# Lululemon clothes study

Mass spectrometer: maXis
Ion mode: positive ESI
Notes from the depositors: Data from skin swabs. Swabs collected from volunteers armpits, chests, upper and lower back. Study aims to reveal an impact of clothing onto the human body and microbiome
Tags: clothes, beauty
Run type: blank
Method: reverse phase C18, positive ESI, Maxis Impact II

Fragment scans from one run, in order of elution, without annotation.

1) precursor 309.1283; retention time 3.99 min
109.1034 23
121.1070 24
124.0749 27
127.0809 15
133.1044 10
151.0678 17
166.0520 22
179.1018 19
182.0697 15
183.1111 16
191.0674 17
203.1245 17
216.0918 15
222.0665 16
261.0270 13
263.0839 11
283.0294 11
291.1953 26
294.2107 15
307.1849 20
307.2225 18
309.1310 100

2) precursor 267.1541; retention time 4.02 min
160.7973 4
194.9099 20
207.1373 14
207.1718 18
212.0704 19
223.1359 17
230.1059 23
231.1009 13
231.1463 14
251.1320 16
261.1071 22
267.1566 100

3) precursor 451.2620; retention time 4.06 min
209.0760 61
225.1033 25
227.1097 31
228.0681 32
228.1192 27
235.1325 25
243.1703 27
249.0059 25
261.1101 26
268.1627 30
317.1654 45
330.0945 28
333.1698 25
335.1786 26
349.9853 26
375.2108 32
392.1039 27
393.2360 26
449.1583 25
449.2123 56
449.2615 59
451.2674 100

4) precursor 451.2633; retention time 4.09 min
122.1104 33
178.0928 47
195.1044 35
205.0473 40
205.0787 33
210.0710 42
247.0896 46
251.1290 38
253.1334 33
259.9305 37
279.1524 35
289.1390 35
291.1559 33
295.0304 41
301.0815 72
303.1098 38
335.1821 100
363.0555 35
433.2588 44
434.2214 45
449.2091 40
449.2532 79

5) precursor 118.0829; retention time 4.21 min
91.0499 15
100.9976 25
112.9811 16
118.0858 100

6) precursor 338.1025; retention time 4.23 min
133.0881 45
167.0696 30
205.0845 48
217.1554 29
221.8229 17
223.0347 30
225.0528 48
229.0980 44
235.0961 42
268.9625 36
273.0277 38
280.1084 35
292.1541 30
300.8917 36
312.1284 44
319.1772 39
321.2076 39
321.2433 29
336.1795 24
336.2269 20
338.1053 100

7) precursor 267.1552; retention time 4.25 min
137.0273 89
163.1089 64
170.0588 100
172.0696 36
179.0859 78
208.1076 67
209.0913 67
217.0033 56
217.0326 86
223.1303 47
230.9257 42
231.0589 39
245.1095 81
245.9458 58
247.0871 78
248.9187 56
249.9094 78
250.9462 75
251.1955 50

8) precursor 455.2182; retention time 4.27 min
97.0990 62
117.0498 98
125.0929 64
141.0970 64
145.0247 70
174.1079 57
204.1447 72
211.8793 68
227.1252 68
239.0992 87
239.1263 79
241.0698 62
245.1312 60
268.1306 64
295.0788 70
297.1418 72
314.1233 62
337.1614 77
387.1203 64
388.9798 62
453.1930 96
453.2795 100

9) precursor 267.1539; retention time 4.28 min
185.1595 51
205.1132 100
215.1062 73
221.1148 37
222.1525 68
222.9368 49
223.0587 27
225.1098 54
239.2797 63
249.1542 68
256.9248 61

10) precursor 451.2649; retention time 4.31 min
137.0619 18
177.1611 20
179.0002 19
183.1026 18
244.1371 16
245.1373 19
246.1420 17
249.1440 18
289.1356 20
289.1694 19
308.1476 25
309.1237 19
311.0665 19
319.1263 20
333.1652 25
340.8582 27
391.2093 17
391.2447 17
431.2386 18
433.2633 28
435.2054 18
449.2444 100

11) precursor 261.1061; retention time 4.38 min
107.0476 64
123.0389 80
163.1471 59
168.0624 87
188.9592 100
205.0735 51
211.9606 67
219.1354 49
227.0653 62
242.2619 44
251.9125 80

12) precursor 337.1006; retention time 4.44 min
101.0603 12
114.0292 13
121.0935 10
149.0912 13
166.9253 17
177.0551 8
193.0485 9
200.1125 9
212.0934 10
225.1362 9
259.0321 15
260.1263 15
262.0957 15
283.1526 9
317.2186 9
318.2161 14
319.1084 10
320.9039 10
327.1414 11
335.1797 23
335.2158 15
337.1039 100

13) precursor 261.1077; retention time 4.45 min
86.0672 19
113.0615 19
136.0496 37
163.0728 12
171.0232 9
202.0610 8
202.1063 36
206.0522 4
212.0209 11
212.1079 17
213.0864 19
219.0581 19
235.0805 15
238.1469 9
238.9867 16
244.2148 19
253.0731 11
255.0920 18
257.1062 24
261.1085 100

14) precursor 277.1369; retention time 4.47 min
123.1139 63
147.0729 89
189.0384 89
191.0590 71
211.1870 54
227.1102 100
231.2071 63
243.0962 46
243.1397 77
250.1201 66
251.0312 69
257.2441 46
259.0936 91
259.1641 74
260.2874 20
261.2007 71
262.1930 57
267.0523 77
267.1369 100

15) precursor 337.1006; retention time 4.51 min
225.0439 55
231.9161 38
249.0723 40
253.8598 31
259.0550 81
260.0850 74
277.1433 79
289.0547 31
304.1304 71
310.9229 40
321.2042 40
335.0633 38
335.1884 100
335.1998 31
335.2133 45

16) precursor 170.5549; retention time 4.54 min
84.9604 30
106.9773 33
110.0600 28
124.9902 43
143.0003 47
150.0363 47
159.0474 100
161.0117 27
165.0063 23
168.0544 23
169.0160 34

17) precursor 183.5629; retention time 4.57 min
109.0969 25
124.9680 32
124.9880 61
126.9976 16
128.9848 35
137.1320 21
142.9995 55
144.9982 38
150.9525 21
156.9019 6
159.9671 44
161.0119 53
163.0280 29
163.0526 25
165.0217 23
167.1056 26
172.0570 100
174.0682 21
179.0223 52
181.0202 35
181.0610 70
181.8438 23

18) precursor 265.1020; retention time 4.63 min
123.1072 7
162.1309 5
176.0735 8
179.0323 7
179.1069 5
182.0560 7
190.9570 6
195.0739 8
209.0304 7
212.9152 5
223.1269 6
230.9314 10
244.1093 7
245.0530 7
247.0460 14
247.1618 6
249.1476 5
256.1111 15
263.0835 10
265.1043 100

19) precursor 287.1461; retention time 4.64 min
113.0597 100
114.0664 35
115.0652 18
125.0883 25
178.0583 31
187.0283 21
188.1341 29
191.1001 32
195.0822 32
212.2357 17
221.0317 26
228.8991 19
235.2029 18
236.9838 19
240.2045 16
245.0841 30
250.9237 22
261.0170 15
262.0025 19
267.0878 18
269.2108 21
277.0139 24

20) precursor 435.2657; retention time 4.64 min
167.0696 20
173.1263 16
180.0543 21
206.1125 20
207.1316 18
229.1463 16
255.0891 16
262.2056 16
280.2417 17
306.1619 31
319.1849 23
325.9397 16
335.0558 21
351.7911 21
388.8655 17
400.2419 18
416.2503 21
419.3088 18
425.0456 26
433.2048 19
433.2966 18
435.2692 100

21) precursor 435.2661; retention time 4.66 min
143.0718 21
202.1263 15
227.1308 16
245.1402 21
249.1349 18
251.2044 15
253.1208 17
265.0412 19
265.0996 15
279.1525 19
295.1776 19
339.3819 21
341.2261 15
344.1939 17
349.1514 21
351.1750 15
370.2091 15
397.8469 18
406.8546 28
414.1740 18
433.2413 28
435.2714 100

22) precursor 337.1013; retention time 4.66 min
143.1051 10
167.0772 12
183.0731 18
191.0202 12
193.0804 14
197.1208 12
197.8736 17
249.1098 9
249.1884 16
279.1758 11
287.1344 13
295.1297 14
299.0359 14
299.0772 9
317.1266 13
319.1879 9
319.2260 15
326.0942 11
327.9850 14
330.8878 13
335.2194 44
337.1063 100

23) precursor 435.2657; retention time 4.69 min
81.0685 82
123.0406 100
123.0782 76
189.0542 94
189.1090 97
203.1323 58
205.0698 82
217.1198 94
217.1462 79
223.1562 67
227.1274 61
252.1075 94
273.1159 61
290.1112 88
297.1649 76
301.0880 70
331.1768 61
358.8967 70
377.1261 76
427.1865 82
433.2017 91
433.2660 64

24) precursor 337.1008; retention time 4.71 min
115.0768 12
153.0933 13
193.1063 25
213.0658 14
221.0726 14
227.0643 13
241.1462 14
246.0353 21
253.8940 20
258.0743 14
263.0768 13
273.0697 13
274.0711 14
274.8827 21
277.1690 14
301.1189 16
321.2103 17
328.1249 13
328.2657 13
335.1570 20
335.2127 14
337.1018 100

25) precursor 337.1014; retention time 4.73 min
125.0614 14
125.0948 24
127.1097 13
185.0696 17
197.0758 13
208.0638 15
216.0267 11
231.1005 17
239.1405 17
242.8970 19
253.0509 11
263.0831 13
279.0723 15
283.0889 14
298.9185 13
307.1262 13
319.1118 12
328.9230 12
333.1406 12
335.1837 22
335.2102 20
337.1058 100

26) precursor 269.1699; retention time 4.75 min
110.1017 13
111.0839 16
121.1045 11
135.1173 17
176.8987 17
181.0709 17
195.1348 4
201.0149 9
204.0218 16
212.0701 9
223.1311 63
229.0796 18
234.9492 8
241.0661 13
241.1527 9
241.2207 9
245.0526 17
250.1605 14
253.1491 9
265.0928 11
269.1713 100

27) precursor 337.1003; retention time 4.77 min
123.1181 52
129.0955 67
131.0853 75
136.0031 60
149.0548 55
151.0943 67
163.1136 67
177.0498 52
209.1541 55
221.0640 77
228.0981 100
247.0833 52
263.0800 60
265.8295 60
277.1082 67
285.0391 72
289.1795 77
296.1328 70
297.1309 72
310.8704 57
326.0689 52
326.6625 72

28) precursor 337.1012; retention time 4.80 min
97.0989 9
117.0927 13
139.0955 10
147.1137 10
157.0540 15
158.9113 9
168.1369 13
207.1344 11
221.0996 11
231.9826 12
234.9097 16
238.8637 10
239.1931 12
245.0373 10
252.1269 12
261.1102 12
263.1544 12
282.8614 14
294.1862 15
317.1740 12
335.2224 20
337.1034 100

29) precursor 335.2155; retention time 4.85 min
155.0935 24
157.8086 12
173.0921 17
175.0232 18
178.0901 17
201.1619 18
223.0904 17
233.0514 18
233.0788 19
236.0526 12
241.0724 33
263.1899 24
269.1354 13
298.1617 18
314.1368 17
317.2045 19
318.2055 17
319.1868 19
320.1695 15
333.0790 10
333.2022 12
335.2186 100

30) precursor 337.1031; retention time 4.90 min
138.1250 11
160.1138 18
165.0654 9
169.1198 17
186.1036 9
199.1168 13
214.0472 9
215.1357 13
224.9872 10
231.0435 10
243.0589 10
248.0708 11
253.1211 14
298.8813 9
301.1545 14
303.1588 11
316.0816 10
319.1695 12
320.1201 13
332.2187 13
332.3966 18
337.1076 100

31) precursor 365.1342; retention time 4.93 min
95.0863 29
149.0575 38
179.0965 19
223.1302 17
229.1435 36
243.0528 58
245.1406 29
248.1305 23
261.1428 51
263.0741 33
264.0537 30
283.1299 28
284.8347 36
298.1245 49
307.0793 32
327.1385 33
328.2236 26
343.2308 20
363.1886 26
363.1979 41
363.2535 36
365.1313 100

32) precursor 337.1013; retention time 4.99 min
132.9964 14
136.0476 16
185.0538 20
186.1173 24
189.1042 14
206.1099 23
209.0537 15
233.0610 19
245.0657 16
247.0838 19
263.1290 14
263.1678 23
264.0958 16
271.8775 14
279.1928 22
289.1395 16
293.0878 13
293.1696 13
312.1639 19
319.2443 16
335.2115 13
337.1032 100

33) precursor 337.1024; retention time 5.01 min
105.0296 9
124.1103 11
136.0533 9
173.1317 8
189.0959 8
195.1214 8
207.0286 8
211.0578 10
214.0356 13
214.9252 8
236.1020 9
245.0626 9
251.1006 13
257.0589 9
265.1357 9
267.0881 9
270.8899 9
290.1257 15
293.2173 11
324.6578 10
327.1551 9
337.1041 100

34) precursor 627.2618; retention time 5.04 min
125.0528 15
175.0421 14
213.1118 19
227.0594 20
227.1275 18
243.0964 12
245.0648 13
249.0569 12
249.1512 13
301.0913 21
343.1092 12
393.7787 11
430.6691 16
439.1631 22
439.3167 12
457.1786 20
531.0334 12
556.6772 12
558.2242 13
589.8652 16
610.2314 11
627.2698 100

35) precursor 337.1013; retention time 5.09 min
107.0721 13
117.9952 10
161.1383 12
175.0206 8
183.0434 12
193.1205 13
209.0073 12
222.2709 15
242.1125 17
249.0626 9
249.1820 10
268.1628 11
269.7566 15
301.1333 13
306.1512 10
307.1346 15
309.1868 17
311.0560 11
318.1807 11
322.0359 12
335.2222 14
337.1059 100

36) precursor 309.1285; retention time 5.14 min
97.0990 25
107.0866 12
113.0596 16
125.0945 18
171.1068 12
179.0351 16
189.1260 14
209.0355 11
209.1055 13
210.0536 12
215.0565 13
221.0733 11
245.0189 12
245.0477 11
245.0720 18
246.1455 11
263.0796 28
263.1515 15
264.0967 12
282.0952 15
307.2607 11
309.1327 100

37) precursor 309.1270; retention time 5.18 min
153.0541 9
207.1371 7
228.1342 5
230.1117 10
231.0492 8
250.7941 7
263.0735 5
264.2247 6
265.1351 10
270.1786 2
274.8865 14
283.1192 10
288.1408 6
292.1497 12
293.1989 11
301.1471 8
307.1834 11
309.1303 100

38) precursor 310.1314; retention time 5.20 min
176.9783 12
177.0869 19
209.1166 22
210.1085 35
217.0760 18
233.1548 31
236.8610 31
272.8826 24
277.0932 18
294.2509 20
300.1733 48
310.1351 100

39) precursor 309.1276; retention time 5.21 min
121.1067 12
143.1050 11
149.0037 11
175.1154 10
203.8711 4
205.1071 9
214.0993 10
232.0674 5
236.0770 12
264.1566 17
288.1508 15
289.1659 11
291.2252 7
293.1723 8
295.1158 6
305.0544 10
307.0856 11
307.1833 8
309.1317 100

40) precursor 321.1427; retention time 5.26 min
87.0438 59
154.0959 41
167.0697 39
176.0869 35
177.1270 57
188.0922 43
205.1475 44
214.1028 33
216.9825 35
217.1205 41
219.1824 46
227.1161 43
230.1213 44
233.2252 43
245.0750 59
245.1468 41
256.2166 52
277.1401 61
279.0897 48
305.1768 50
319.1411 43
321.1465 100

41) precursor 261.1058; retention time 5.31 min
99.9833 22
154.0218 25
176.8966 25
203.9513 10
225.0322 23
242.9628 28
251.9377 21
261.1060 100

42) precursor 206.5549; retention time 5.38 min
104.9361 6
105.0339 100
106.0366 7
119.0017 8
140.8255 5
159.1180 7
160.9897 20
165.9935 7
169.1825 6
179.0022 12
180.0016 8
186.1831 6
188.9733 7
195.0540 10
197.0100 19
199.0220 4
200.9850 4
201.0132 8
204.0522 23

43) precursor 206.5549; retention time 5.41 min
105.0325 100
105.0705 11
106.0349 18
147.9848 8
160.9900 17
161.9939 8
178.9792 6
179.0016 20
179.0352 6
186.0331 8
194.9379 6
195.0449 25
196.9746 9
197.0110 39
198.0168 6
202.0096 14
204.0524 7

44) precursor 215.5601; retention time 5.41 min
93.0160 12
96.0871 13
99.0753 10
105.0338 100
125.0907 11
160.9969 12
163.0097 12
175.9707 7
179.0008 12
179.0298 18
195.0507 15
196.9506 15
197.0125 17
197.1015 8
204.0501 24

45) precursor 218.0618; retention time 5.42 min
105.0334 100
106.0351 16
106.9136 5
153.0224 5
160.9892 22
161.9967 6
165.9879 5
177.0396 6
178.9993 25
182.2283 4
195.0500 8
197.0117 20
198.0164 4
204.0554 18
205.0591 4
215.0231 35
216.0276 4

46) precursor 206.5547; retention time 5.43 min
105.0327 100
106.0363 34
132.9731 7
160.9903 34
161.9989 10
170.9606 5
178.9655 11
179.0031 19
180.0033 8
181.0080 11
183.0002 10
188.9778 11
195.0503 11
197.0106 31
204.0582 11

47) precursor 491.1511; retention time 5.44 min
104.9763 4
105.0343 9
149.0598 18
160.9904 5
161.9887 4
178.9997 6
180.0006 4
209.1223 5
214.0206 5
273.0701 5
286.0675 4
334.0519 5
334.0963 100
335.0988 12
336.0914 5
346.0710 6
371.0771 7
389.0939 7
475.1119 15
476.0985 4

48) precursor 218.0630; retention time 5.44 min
105.0330 100
106.0330 14
160.9901 24
161.1711 10
162.0039 10
179.0018 37
195.0472 17
197.0086 23
204.0475 15
215.0228 75

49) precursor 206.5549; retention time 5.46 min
105.0333 100
106.0362 10
160.9908 17
161.0198 18
178.9579 8
178.9968 9
188.9673 11
195.0602 21
197.0123 36
197.0372 19
204.0565 20

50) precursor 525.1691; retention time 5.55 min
137.0926 9
166.1650 11
179.1126 10
194.9269 11
217.0355 10
235.0782 9
239.9736 10
240.1649 9
261.1076 9
273.0940 11
302.0263 9
311.1797 9
359.4303 13
360.2917 9
367.2501 10
380.8611 10
380.9739 13
480.2278 10
522.2679 10
522.3134 10
523.3228 10
525.1744 100

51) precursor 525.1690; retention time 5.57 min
151.0384 9
193.1320 9
266.1095 9
307.1632 9
319.2160 9
333.1161 9
340.1608 14
341.2488 11
346.1481 11
353.1975 9
360.3142 11
375.3197 9
447.1358 10
449.4549 9
473.3614 9
484.8955 9
487.2840 9
507.2582 9
507.3166 10
508.9955 12
523.3260 11
525.1738 100

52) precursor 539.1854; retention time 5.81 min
99.0472 16
183.0080 15
187.1096 19
189.1309 17
269.0991 17
281.1686 23
355.1038 18
368.8646 15
374.9441 19
385.2053 16
443.1677 19
443.2683 16
449.2041 20
502.9506 18
504.5866 18
513.3250 17
521.3240 19
522.7665 17
534.8471 20
536.3081 17
537.3107 17
539.1877 100

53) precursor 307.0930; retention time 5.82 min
115.1140 24
154.0261 34
156.0147 18
163.0717 29
165.0893 38
175.1336 30
179.1091 21
193.1174 30
209.1538 11
229.1246 27
230.8885 31
230.9248 33
262.2114 31
278.0882 37
289.0911 24
289.1859 24
290.9020 28
291.2021 37
291.2554 25
291.3540 43
292.1908 26
307.0902 100

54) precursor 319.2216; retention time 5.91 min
186.0602 19
189.0466 20
205.9179 28
215.1792 14
235.0810 12
236.8461 21
237.1895 19
259.1256 29
261.2200 19
263.1612 15
282.9321 17
290.9030 16
301.2169 24
302.2127 19
311.1759 16
317.1838 21
319.2243 100

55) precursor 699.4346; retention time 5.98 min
97.1031 14
203.1078 14
213.1106 24
223.1127 18
245.0693 15
359.9293 14
387.9522 16
462.9947 14
467.2941 14
502.2301 13
509.2749 14
511.2723 21
511.3381 21
516.7490 16
536.8138 16
537.3585 16
577.1614 18
643.4108 15
646.0301 21
652.3423 18
697.4291 26
699.4445 100

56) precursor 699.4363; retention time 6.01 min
119.0841 14
139.0914 17
245.0631 14
337.1123 14
339.1997 12
349.1676 14
357.1389 13
428.7708 13
454.1883 14
467.2855 13
468.1986 12
521.1314 15
531.3509 12
543.1816 12
545.0491 15
557.7593 12
568.7100 12
634.3603 12
671.7055 13
696.4052 14
697.4034 19
699.4435 100

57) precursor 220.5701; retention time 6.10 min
95.0861 20
105.0151 15
105.0330 100
160.9891 16
161.9939 12
163.0757 12
179.0059 15
197.0155 16
209.0628 35
215.0205 49
216.0210 10
217.0173 15
219.0110 16

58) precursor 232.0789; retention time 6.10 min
105.0326 100
160.9881 33
161.9939 9
163.0738 27
173.0528 22
179.0023 45
182.9948 17
197.0099 20
200.0533 30
209.0665 63
209.1742 27
213.1446 14
215.0218 61
216.0277 19
218.0571 19
219.0699 18
225.2558 6
227.9568 11

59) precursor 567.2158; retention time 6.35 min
125.0949 24
161.1307 24
173.0973 26
199.1165 21
233.0758 31
233.1883 25
240.1303 15
289.9658 25
347.2301 22
365.1569 22
397.2075 16
403.8474 20
438.1768 16
441.3005 18
456.0473 17
456.9579 18
519.9708 15
530.2477 18
549.3421 17
553.3636 23
565.3314 17
567.2204 100

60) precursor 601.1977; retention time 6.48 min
101.0572 20
163.0779 21
284.2663 19
337.3632 19
367.9134 23
368.1273 28
371.2173 15
381.0942 19
382.0892 18
416.2393 16
424.3188 17
428.2166 21
431.1765 17
479.1592 17
518.3145 17
522.1026 18
537.1993 16
546.0795 26
593.4046 18
597.4574 16
599.0941 22
601.2023 100

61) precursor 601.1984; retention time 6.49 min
121.0607 18
140.9784 25
178.0103 22
193.2145 32
225.1093 19
233.0817 27
243.0274 23
251.8896 26
258.1386 20
295.0987 24
349.1958 23
381.0950 29
382.0992 22
384.2409 22
401.2620 20
446.7220 19
451.1948 27
480.1827 20
496.2299 37
508.7875 22
598.3289 22
601.2064 100

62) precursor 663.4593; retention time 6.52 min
151.1093 17
175.1236 13
205.1132 15
320.9116 17
339.1732 19
342.2131 14
357.2584 14
365.1292 18
443.2151 18
444.2765 16
444.4360 14
451.9828 13
459.8110 15
466.7765 22
492.7854 16
542.1782 17
588.7914 17
631.7832 13
645.2139 13
652.3407 19
661.4003 17
663.4632 100

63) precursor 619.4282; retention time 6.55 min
167.1120 16
197.1350 14
211.1494 15
245.0688 16
269.1588 14
288.9228 14
289.1801 14
311.2427 14
333.1705 14
337.1043 15
362.3090 21
392.1717 16
393.1543 15
423.3275 15
423.8070 23
445.0746 16
484.0712 14
516.0601 21
535.2682 18
617.3604 14
617.8455 17
619.4362 100
